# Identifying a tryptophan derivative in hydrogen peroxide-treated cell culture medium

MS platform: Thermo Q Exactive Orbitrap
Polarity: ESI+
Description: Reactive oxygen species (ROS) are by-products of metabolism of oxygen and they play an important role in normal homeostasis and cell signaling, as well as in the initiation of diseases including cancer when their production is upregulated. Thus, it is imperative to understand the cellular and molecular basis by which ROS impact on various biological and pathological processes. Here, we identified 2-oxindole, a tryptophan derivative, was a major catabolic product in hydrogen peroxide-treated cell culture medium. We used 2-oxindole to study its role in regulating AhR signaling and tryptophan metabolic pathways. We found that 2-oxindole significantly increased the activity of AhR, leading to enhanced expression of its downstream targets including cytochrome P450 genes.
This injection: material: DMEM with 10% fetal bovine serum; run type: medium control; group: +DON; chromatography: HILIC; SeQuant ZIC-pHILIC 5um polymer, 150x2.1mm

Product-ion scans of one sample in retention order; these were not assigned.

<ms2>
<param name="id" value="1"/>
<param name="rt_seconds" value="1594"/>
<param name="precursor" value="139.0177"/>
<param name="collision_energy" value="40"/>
<masses>133.843 121.040 61.988 56.966</masses>
<heights>100 77 72 71</heights>
</ms2>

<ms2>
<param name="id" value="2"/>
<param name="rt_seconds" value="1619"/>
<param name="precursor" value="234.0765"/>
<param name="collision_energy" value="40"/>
<masses>218.744 234.077 144.993 186.936 133.842 140.848</masses>
<heights>100 98 86 37 32 31</heights>
</ms2>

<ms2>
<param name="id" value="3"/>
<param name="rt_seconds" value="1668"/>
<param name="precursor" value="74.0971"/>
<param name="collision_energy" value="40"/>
<masses>74.097 62.657 60.863 54.372 52.847 54.761</masses>
<heights>100 3 3 3 3 3</heights>
</ms2>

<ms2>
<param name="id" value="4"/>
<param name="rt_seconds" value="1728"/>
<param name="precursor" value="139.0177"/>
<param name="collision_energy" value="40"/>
<masses>121.040 65.496 115.404 118.816 81.221 78.398 91.462</masses>
<heights>100 100 96 88 88 84 75</heights>
</ms2>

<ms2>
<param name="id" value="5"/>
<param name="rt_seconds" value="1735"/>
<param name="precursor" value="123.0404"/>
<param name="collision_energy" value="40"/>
<masses>100.025 118.035 80.050 107.924</masses>
<heights>100 80 21 14</heights>
</ms2>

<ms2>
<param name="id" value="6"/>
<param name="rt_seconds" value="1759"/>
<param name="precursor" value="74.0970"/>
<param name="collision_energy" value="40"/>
<masses>74.097 65.381 72.130 66.346 56.550 60.563 57.591 56.548</masses>
<heights>100 3 3 3 3 3 3 3</heights>
</ms2>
